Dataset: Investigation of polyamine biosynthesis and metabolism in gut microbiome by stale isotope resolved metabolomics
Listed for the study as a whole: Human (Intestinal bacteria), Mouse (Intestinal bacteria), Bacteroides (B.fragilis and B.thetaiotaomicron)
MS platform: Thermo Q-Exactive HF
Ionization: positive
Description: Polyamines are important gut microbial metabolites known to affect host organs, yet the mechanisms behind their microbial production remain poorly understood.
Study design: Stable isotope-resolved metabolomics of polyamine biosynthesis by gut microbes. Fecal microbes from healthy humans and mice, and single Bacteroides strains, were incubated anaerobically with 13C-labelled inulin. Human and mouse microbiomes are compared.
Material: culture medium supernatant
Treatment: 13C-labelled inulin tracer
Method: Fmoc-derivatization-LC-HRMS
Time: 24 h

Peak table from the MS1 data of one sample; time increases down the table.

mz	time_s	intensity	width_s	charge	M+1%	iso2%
246.1256	278	9.9e5	5	-	-	-
374.1705	279	7.1e5	5	1	22	-
89.0602	279	2.8e6	1	-	-	-
149.0448	279	6.0e5	3	-	-	-
130.1541	279	5.6e5	14	-	-	-
285.0667	280	1.0e6	5	1	33	-
287.0734	280	1.0e6	5	1	22	14
346.1336	280	5.6e5	7	1	24	-
155.0701	280	5.3e5	7	-	-	-
121.1013	280	8.0e5	28	-	-	-
102.0917	280	7.1e5	110	-	-	-
116.0528	281	1.8e6	22	-	-	-
251.1849	281	5.1e5	34	-	-	-
179.0636	282	1.4e6	6	-	-	-
80.0500	282	1.1e6	4	-	-	-
166.0264	282	1.0e6	6	-	-	-
164.0196	282	5.0e5	6	1	20	-
114.0915	282	2.7e6	5	-	-	-
247.1437	282	1.8e6	5	1	16	-
130.1541	282	5.3e5	8	-	-	-
244.0402	283	1.8e6	6	1	22	6
242.0335	283	8.1e5	5	1	26	-
136.0214	283	1.6e6	1	-	-	-
118.0322	283	1.2e6	5	1	16	-
120.0389	284	2.0e6	6	-	-	-
81.0704	285	2.4e6	5	-	-	-
143.1429	285	8.6e5	218	-	-	-
91.0394	285	1.7e6	39	-	-	-
109.1014	286	7.7e5	323	1	12	-
80.0500	286	1.1e6	1	-	-	-
83.0861	286	7.3e5	127	-	-	-
105.0008	287	9.9e5	5	-	-	-
168.9445	287	7.5e5	5	-	-	-
136.0216	287	1.6e6	2	-	-	-
102.1280	287	1.2e6	7	-	-	-
321.0933	287	7.8e5	8	1	18	-
142.1226	287	7.6e5	7	1	10	-
130.1225	287	5.0e5	3	-	-	-
95.0859	288	6.7e5	12	-	-	-
108.0527	288	1.0e6	5	-	-	-
85.0653	288	9.3e5	13	-	-	-
130.1541	288	5.9e5	8	-	-	-
217.1068	288	2.3e6	7	1	11	-
80.0501	288	1.1e6	2	-	-	-
173.0807	288	5.6e5	7	-	-	-
280.1935	289	1.2e6	5	-	-	-
130.0652	289	6.2e5	7	1	14	-
287.0481	290	5.4e5	5	1	18	-
102.1280	291	1.1e6	3	-	-	-
135.0803	291	2.5e6	2	-	-	-
80.0501	291	1.1e6	6	-	-	-
149.0448	292	6.6e5	4	-	-	-
81.0705	292	2.1e6	3	-	-	-
218.2112	292	2.2e6	5	1	13	-
102.1280	293	1.1e6	5	-	-	-
129.0547	293	8.0e5	2	1	9	-
119.0856	293	7.3e5	9	-	-	-
174.1851	293	9.9e5	5	1	15	-
430.1378	294	1.0e6	6	-	-	-
81.0704	294	2.1e6	4	-	-	-
321.1304	294	1.8e6	7	1	16	-
87.0445	294	6.6e5	23	-	-	-
107.0858	294	5.1e5	12	1	11	-
137.1323	294	8.3e5	19	-	-	-
147.0651	294	7.1e5	6	-	-	-
449.3450	295	6.6e5	5	-	-	-
130.1226	295	5.6e5	4	-	-	-
136.0216	295	1.6e6	3	-	-	-
448.3416	296	2.2e6	5	-	-	-
149.0448	296	6.5e5	4	-	-	-
102.1280	297	1.1e6	2	-	-	-
130.1542	297	5.7e5	13	-	-	-
114.0915	297	2.5e6	5	-	-	-
369.2410	299	1.2e6	5	-	-	-
340.2064	299	8.8e5	6	-	-	-
248.1390	299	7.6e5	5	1	13	-
324.1832	299	5.4e5	5	-	-	-
262.2374	300	1.0e6	5	1	15	-
115.1119	300	9.7e5	3	-	-	-
149.0448	300	8.9e5	4	1	4	10
108.0527	301	9.5e5	11	-	-	-
114.0915	301	2.4e6	1	-	-	-
102.1280	301	1.0e6	4	-	-	-
286.1547	301	9.1e5	5	1	21	-
276.1622	302	6.2e5	6	-	-	-
367.2253	302	5.6e5	5	-	-	-
114.0915	302	2.5e6	2	-	-	-
321.1642	302	1.2e6	5	-	-	-
80.0501	302	1.1e6	8	-	-	-
279.1159	302	5.5e5	5	1	16	-
116.0528	303	1.8e6	5	-	-	-
243.0874	303	1.9e6	5	-	-	-
85.0653	303	9.2e5	14	-	-	-
102.1280	304	1.1e6	2	-	-	-
120.0389	304	5.9e5	5	-	-	-
375.1546	304	5.7e5	5	1	26	-
241.9793	304	5.7e5	5	1	18	20
243.9861	304	7.9e5	5	-	-	-
261.9966	304	6.5e5	5	-	-	-
179.1177	305	1.0e6	6	1	11	-
329.2825	305	7.4e5	7	-	-	-
247.2002	305	6.4e5	5	-	-	-
104.0498	305	2.4e6	2	-	-	-
248.2036	305	2.1e6	6	-	-	-
266.2142	305	6.3e5	6	-	-	-
114.0915	306	2.7e6	11	-	-	-
301.2513	306	2.3e6	6	-	-	-
102.1281	306	1.2e6	3	-	-	-
300.2479	306	6.7e5	6	-	-	-
171.1568	306	5.5e5	6	-	-	-
252.0719	306	1.7e6	7	1	16	9
80.0501	306	1.1e6	4	-	-	-
146.0632	306	1.1e6	7	1	10	-
315.1434	306	5.8e5	5	1	16	-
163.1327	306	2.8e6	19	1	11	-
430.3311	306	2.8e6	5	1	30	5
448.3417	306	1.7e6	5	1	33	6
256.0853	306	1.2e6	6	-	-	-
148.0700	306	6.2e5	6	-	-	-
130.1540	307	6.9e5	11	-	-	-
150.0767	307	6.6e5	5	-	-	-
254.0786	307	1.1e6	6	1	29	11
107.0705	307	7.5e5	14	-	-	-
116.0528	308	1.6e6	2	-	-	-
81.0705	308	2.2e6	16	-	-	-
118.0653	308	1.5e6	7	1	8	-
102.1281	308	1.2e6	7	-	-	-
80.0501	309	1.2e6	5	-	-	-
215.1574	309	2.8e6	5	1	12	5
143.0395	309	6.6e5	46	-	-	-
134.0544	310	2.8e6	7	-	-	-
136.0217	310	1.6e6	3	-	-	-
132.0477	310	1.2e6	7	-	-	-
135.0578	310	5.6e5	8	-	-	-
303.0430	311	6.1e5	5	1	13	-
452.2312	311	6.2e5	5	-	-	-
130.0652	311	1.8e6	6	1	10	-
270.1486	311	7.8e5	5	1	26	-
227.1751	311	7.2e5	6	-	-	-
160.0789	311	7.1e5	7	-	-	-
130.1545	311	6.1e5	5	-	-	-
115.1119	312	1.0e6	13	-	-	-
136.0215	312	1.8e6	8	-	-	-
116.0528	313	1.7e6	4	-	-	-
104.0498	314	3.0e6	3	-	-	-
320.1517	314	7.5e5	6	-	-	-
95.0859	314	6.3e5	51	-	-	-
149.0448	314	6.0e5	5	-	-	-
298.1770	314	5.2e5	5	-	-	-
276.1623	314	2.3e6	6	-	-	-
115.1119	314	1.0e6	3	-	-	-
130.1539	314	5.9e5	4	-	-	-
80.0501	315	1.1e6	3	-	-	-
275.1587	315	6.5e5	6	-	-	-
205.9939	315	5.9e5	6	-	-	-
102.1280	316	1.1e6	1	-	-	-
201.1021	316	7.2e5	5	1	15	-
205.1155	317	1.2e6	5	-	-	-
270.0284	317	2.4e6	7	-	-	-
102.1280	317	1.1e6	1	-	-	-
149.0448	317	6.4e5	12	-	-	-
277.1741	317	5.4e5	12	-	-	-
279.1900	317	5.0e5	9	-	-	-
80.0501	317	1.1e6	2	-	-	-
280.1935	318	1.7e6	9	-	-	-
278.1779	318	1.9e6	13	-	-	-
133.0591	318	7.1e5	6	1	16	-
271.0320	318	5.4e5	6	-	-	-
85.0653	319	8.8e5	2	-	-	-
130.1540	319	6.4e5	6	-	-	-
102.1281	319	1.3e6	14	-	-	-
116.0528	319	1.7e6	6	-	-	-
398.1706	319	5.6e5	6	1	22	-
244.0546	320	1.6e6	6	1	9	6
242.0478	320	1.1e6	5	1	20	-
319.1649	320	8.0e5	5	1	21	-
104.0498	320	3.0e6	4	-	-	-
91.0547	320	1.4e6	2	-	-	-
114.0916	321	2.7e6	5	-	-	-
121.1013	321	7.6e5	44	-	-	-
130.1540	322	6.7e5	8	-	-	-
248.0495	322	1.5e6	12	-	-	-
274.0418	322	6.4e5	6	-	-	-
238.0652	322	5.8e5	12	-	-	-
266.0601	322	5.7e5	12	-	-	-
104.0498	324	3.0e6	1	-	-	-
116.0528	324	1.7e6	5	-	-	-
356.1068	324	1.4e6	7	-	-	-
256.0491	324	6.2e5	7	-	-	-
137.0596	325	1.3e6	5	1	11	-
367.0497	325	5.6e5	7	1	25	-
160.0756	325	1.2e6	7	1	12	-
167.1178	325	8.5e5	6	-	-	-
433.1222	325	6.3e5	7	1	30	-
144.0807	326	2.5e6	5	1	12	-
352.1691	326	1.2e6	7	-	-	-
274.1554	326	5.1e5	5	-	-	-
258.1516	326	7.8e5	4	-	-	-
373.3010	326	6.1e5	7	-	-	-
162.0912	327	2.8e6	6	1	10	-
